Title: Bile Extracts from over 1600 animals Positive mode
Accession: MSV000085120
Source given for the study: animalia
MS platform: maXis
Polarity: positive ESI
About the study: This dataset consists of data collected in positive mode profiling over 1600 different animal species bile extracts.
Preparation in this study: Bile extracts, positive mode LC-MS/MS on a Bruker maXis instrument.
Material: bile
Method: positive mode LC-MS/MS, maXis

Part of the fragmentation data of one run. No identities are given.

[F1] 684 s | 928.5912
120.962|8.0
134.990|3.6
164.007|7.4
206.017|22.4
228.064|4.2
228.078|4.2
290.036|31.2
308.044|12.6
309.035|3.5
326.055|100.0
327.063|12.4
603.503|4.0
603.546|5.7
625.526|11.2
627.530|5.5
723.484|6.7
862.553|8.3
928.603|10.5

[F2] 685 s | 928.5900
164.005|11.8
188.092|4.3
206.020|16.4
228.081|5.0
290.042|25.1
291.052|8.1
308.052|14.0
326.062|100.0
327.050|7.3
327.068|8.7
603.531|6.0
625.484|4.4
626.493|7.3
723.446|4.7
723.505|6.1
766.524|4.2
892.591|4.6
910.576|4.0

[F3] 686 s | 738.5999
120.964|3.6
164.001|13.2
167.050|3.5
226.940|4.6
573.484|4.9
595.416|3.3
595.469|9.1
596.453|3.2
597.449|3.6
598.487|3.3
670.528|17.9
670.608|100.0
671.403|3.2
671.518|4.2
671.618|33.8
672.615|5.9
736.388|3.3
736.478|3.4

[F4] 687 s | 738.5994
120.955|4.4
164.009|6.3
167.058|5.6
226.946|6.8
313.267|6.1
400.988|3.2
437.225|3.4
573.480|7.1
574.447|3.3
574.507|3.7
595.397|3.9
595.452|10.7
670.620|100.0
671.621|43.5
672.615|21.1
673.584|3.4
673.636|3.2
693.447|8.4

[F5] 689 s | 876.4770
158.961|12.4
185.983|2.9
226.952|9.9
301.202|3.0
373.209|7.9
415.226|3.4
480.219|3.1
480.239|3.2
487.215|4.4
530.265|2.8
552.253|5.8
671.601|3.3
808.176|3.0
808.329|8.1
808.484|100.0
809.362|4.5
809.488|47.0
810.495|15.6

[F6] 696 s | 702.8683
156.984|4.6
158.958|34.2
167.033|6.0
167.050|5.6
167.076|5.2
226.949|100.0
227.949|5.8
239.095|4.8
294.933|10.9
300.053|4.3
362.921|10.5
376.200|4.4

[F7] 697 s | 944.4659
146.976|2.5
158.958|3.0
226.953|9.7
373.224|5.3
374.209|2.6
415.194|3.8
487.228|4.9
552.190|3.2
552.210|3.9
552.253|3.4
808.279|4.6
808.339|5.2
808.483|100.0
808.590|2.8
809.350|3.4
809.493|59.8
810.498|11.7
876.484|2.6

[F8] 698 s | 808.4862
124.931|3.5
167.977|24.6
185.985|11.7
301.200|5.9
373.210|18.0
374.212|3.4
415.220|7.6
480.239|9.6
481.242|3.3
487.132|3.5
487.223|19.3
488.228|4.9
552.249|9.9
553.247|3.6
670.608|5.0
671.499|3.7
765.443|5.8
808.487|100.0

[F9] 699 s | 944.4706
158.961|3.4
167.985|3.3
200.952|2.8
226.946|6.8
373.213|4.6
480.235|3.2
480.261|3.9
487.224|7.1
488.227|3.1
552.254|3.5
808.159|2.6
808.273|4.2
808.329|7.2
808.488|100.0
809.271|2.9
809.493|51.2
810.494|13.5
811.511|3.3

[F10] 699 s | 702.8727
158.964|30.7
167.048|9.2
169.053|6.0
226.891|7.6
226.948|100.0
227.966|6.5
240.095|5.5
294.926|14.2
344.972|6.1
360.203|5.5
430.925|6.7

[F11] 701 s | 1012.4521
167.959|2.9
167.979|3.1
185.982|5.7
226.934|5.4
226.949|7.5
294.938|3.2
379.937|3.1
552.238|3.4
671.594|4.0
808.211|3.0
808.490|100.0
809.303|2.9
809.496|32.9
810.432|3.1
810.497|16.0
811.482|3.6
876.397|3.3
876.471|5.7

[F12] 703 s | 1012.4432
167.981|3.1
185.981|6.5
226.953|5.7
322.946|2.8
487.203|2.8
808.296|3.8
808.477|100.0
809.339|4.9
809.484|49.7
810.496|12.7
811.418|3.3
876.440|3.8
876.482|4.7
877.473|4.0
944.468|3.5

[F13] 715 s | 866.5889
166.085|14.2
184.087|4.5
246.036|7.7
264.011|8.0
264.055|100.0
265.068|9.5
291.007|3.6
301.057|5.0
443.232|4.2
604.541|3.6
605.530|4.1
625.524|10.3
626.514|4.7
627.484|4.2
723.445|4.4
724.504|4.9
800.490|4.7
808.502|4.5

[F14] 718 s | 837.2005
158.960|7.8
167.054|14.7
168.052|5.9
225.041|7.7
226.948|11.8
239.092|24.6
240.093|9.2
241.091|6.9
299.062|17.6
300.059|10.3
301.060|15.9
355.066|14.3
356.076|12.9
357.065|16.4
359.025|8.8
360.028|8.2
418.987|6.5
837.199|100.0

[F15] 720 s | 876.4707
225.033|5.3
239.091|20.1
240.092|4.7
299.058|18.4
300.059|6.5
301.054|4.3
355.065|17.2
356.066|6.8
357.060|4.5
359.012|4.2
373.206|7.5
415.208|4.2
429.081|4.5
530.257|4.1
808.486|100.0
809.373|5.9
809.483|42.7
810.486|18.7

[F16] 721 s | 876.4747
167.054|7.0
167.975|6.4
185.989|6.4
239.094|8.5
240.096|9.7
299.018|4.6
299.061|15.2
355.066|15.4
357.065|5.7
373.082|6.6
373.209|7.1
480.239|7.8
487.207|8.5
552.253|6.2
808.488|100.0
809.487|64.2
810.431|8.3
810.515|12.6

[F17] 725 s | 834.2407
167.055|64.3
167.976|24.7
225.042|23.4
226.950|36.7
239.089|93.8
240.092|30.4
281.057|19.4
285.012|37.5
299.060|100.0
300.056|24.0
344.963|19.3
355.067|95.3
356.067|35.0
357.070|28.3
359.024|30.7
360.027|25.7
362.929|19.6
415.034|20.3

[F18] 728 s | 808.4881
167.976|17.4
184.069|4.2
185.988|5.8
301.207|4.4
373.211|14.3
374.217|2.3
415.225|5.4
437.205|1.9
480.241|8.0
487.218|8.4
488.213|2.2
509.204|1.8
530.270|2.4
552.248|10.3
553.237|2.0
671.507|2.9
765.455|3.0
808.487|100.0

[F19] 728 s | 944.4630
167.977|10.8
185.991|2.3
226.948|2.4
301.205|2.2
373.203|3.2
374.212|2.1
415.220|2.5
487.221|3.6
552.247|2.5
808.236|1.9
808.486|100.0
809.350|3.9
809.489|52.8
810.394|2.8
810.499|18.6
854.488|1.9
876.425|2.1
876.476|2.1

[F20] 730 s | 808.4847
146.976|2.4
167.976|17.5
184.070|7.4
185.986|9.0
301.203|4.4
373.210|11.8
374.218|3.9
415.212|2.8
437.206|2.8
480.239|6.7
487.224|10.8
488.216|3.6
509.198|3.1
552.171|2.3
552.242|12.3
553.253|4.7
765.441|2.7
808.486|100.0

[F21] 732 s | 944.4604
167.971|2.5
184.073|2.5
185.988|2.5
226.952|2.4
319.067|2.2
336.917|2.2
373.207|3.8
480.240|3.0
487.223|2.1
552.239|3.3
627.515|2.1
784.388|2.6
808.249|2.6
808.484|100.0
809.320|3.0
809.491|41.8
810.419|4.4
810.494|18.0

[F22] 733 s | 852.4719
158.959|2.1
167.980|7.6
184.070|2.3
185.987|5.6
226.950|4.4
301.207|1.9
349.208|3.8
362.922|2.1
463.224|5.5
506.253|2.2
528.245|5.4
741.451|1.9
784.250|2.2
784.482|100.0
785.341|3.1
785.486|49.0
786.498|15.6
787.497|2.6

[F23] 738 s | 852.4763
146.980|3.2
158.961|2.9
167.975|4.0
184.069|24.7
185.072|4.0
185.994|3.7
226.950|11.7
349.206|3.0
463.225|11.5
480.246|3.5
528.242|5.1
528.263|7.0
784.236|2.9
784.323|4.1
784.487|100.0
785.492|35.1
786.410|3.4
786.490|12.1

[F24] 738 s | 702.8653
98.974|2.7
104.101|2.7
158.961|24.1
184.069|28.1
200.948|4.7
226.866|2.9
226.948|100.0
227.951|5.7
282.882|3.2
294.936|4.0
352.903|3.0
362.905|5.7
367.345|2.6
430.861|3.6
561.481|7.2
562.449|3.4

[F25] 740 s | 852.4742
137.125|7.4
146.972|5.7
167.972|6.7
184.068|54.2
226.950|16.2
278.035|6.8
282.878|6.4
313.258|9.4
463.222|7.9
480.248|7.0
528.230|9.5
599.527|8.1
623.491|8.4
669.507|5.9
784.360|15.5
784.491|100.0
785.480|54.9
786.458|10.9

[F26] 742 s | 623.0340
289.943|10.8
291.933|9.9
331.950|15.1
351.959|15.8
353.957|12.4
393.967|26.6
395.969|6.9
413.970|14.8
415.974|18.1
455.985|20.3
457.981|9.1
475.995|25.6
477.985|32.7
540.003|90.5
541.003|9.1
558.013|39.5
559.015|9.6
623.028|100.0

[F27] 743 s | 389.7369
123.105|3.8
136.926|5.5
172.946|9.6
190.956|15.8
197.984|6.1
211.057|3.5
228.976|17.8
230.972|3.8
246.986|6.8
343.192|100.0
344.132|4.7
344.198|17.1
350.051|4.7
361.117|5.0
361.199|33.8
362.214|15.3
363.201|4.2
384.179|3.9

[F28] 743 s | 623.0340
269.935|6.2
289.944|8.1
331.952|10.7
351.959|16.5
393.971|28.6
395.964|8.0
413.978|16.4
415.973|20.4
455.983|28.8
457.984|11.2
475.995|27.0
476.995|6.6
477.989|36.5
478.985|10.0
540.006|98.5
541.008|11.7
558.016|39.9
623.032|100.0

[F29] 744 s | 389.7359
172.947|3.7
190.963|15.8
208.970|4.2
210.958|5.9
211.111|4.2
215.992|4.7
228.943|3.2
228.976|14.6
230.994|3.6
246.991|2.9
341.164|4.7
343.124|5.1
343.192|100.0
344.197|9.1
361.200|40.1
362.151|4.4
362.205|5.5
384.225|11.7

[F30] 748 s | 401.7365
115.954|26.3
117.950|8.9
131.968|11.8
133.966|53.2
134.968|12.1
148.961|7.9
149.987|15.3
151.976|25.4
152.946|9.0
190.959|8.3
206.963|7.1
228.978|8.9
278.893|7.4
289.966|8.0
367.191|100.0
368.198|36.0
385.203|19.2
393.951|9.8

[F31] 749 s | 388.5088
167.053|7.9
184.075|10.5
190.932|6.0
190.961|27.3
207.036|6.2
215.991|7.8
228.977|29.2
246.984|8.0
264.864|6.9
305.318|6.5
343.149|23.6
343.195|100.0
344.143|10.1
344.185|24.3
349.058|8.3
361.124|8.9
361.204|47.0
362.201|7.6

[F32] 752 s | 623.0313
269.936|5.4
289.941|6.2
290.926|5.4
329.958|5.4
331.950|12.6
333.947|6.0
351.959|9.0
393.968|25.4
413.974|15.3
415.969|13.7
455.984|15.5
457.982|7.1
475.994|22.6
477.990|41.9
540.007|95.2
541.008|11.3
558.016|29.6
623.032|100.0

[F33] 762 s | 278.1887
105.058|9.3
117.061|7.6
144.952|5.6
148.981|8.3
149.019|100.0
150.023|11.9
178.082|10.6
191.078|5.9
204.095|8.4
204.942|6.1
205.100|7.1
207.120|8.9
218.104|9.8
225.031|5.8
231.881|5.8
233.126|9.5
234.137|9.1
268.906|5.4

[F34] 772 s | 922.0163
301.136|100.0
302.145|14.8
303.145|5.1
622.034|6.9
643.992|11.5
922.023|32.1

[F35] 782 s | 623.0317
287.943|4.6
289.941|6.6
331.951|12.4
351.958|7.9
373.967|4.6
391.975|4.3
393.970|21.5
413.974|18.1
415.968|12.1
455.985|17.6
457.983|6.5
475.994|20.4
477.989|39.5
478.982|4.7
540.005|98.3
541.007|14.0
558.017|31.9
623.032|100.0

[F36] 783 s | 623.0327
287.949|4.9
289.940|8.1
331.951|12.4
351.953|8.3
353.955|5.1
373.958|4.7
393.969|22.5
413.976|16.9
415.973|15.8
455.987|17.5
457.976|5.9
475.997|24.3
477.989|39.5
478.981|5.8
540.006|100.0
541.011|11.6
558.020|36.5
623.033|98.3
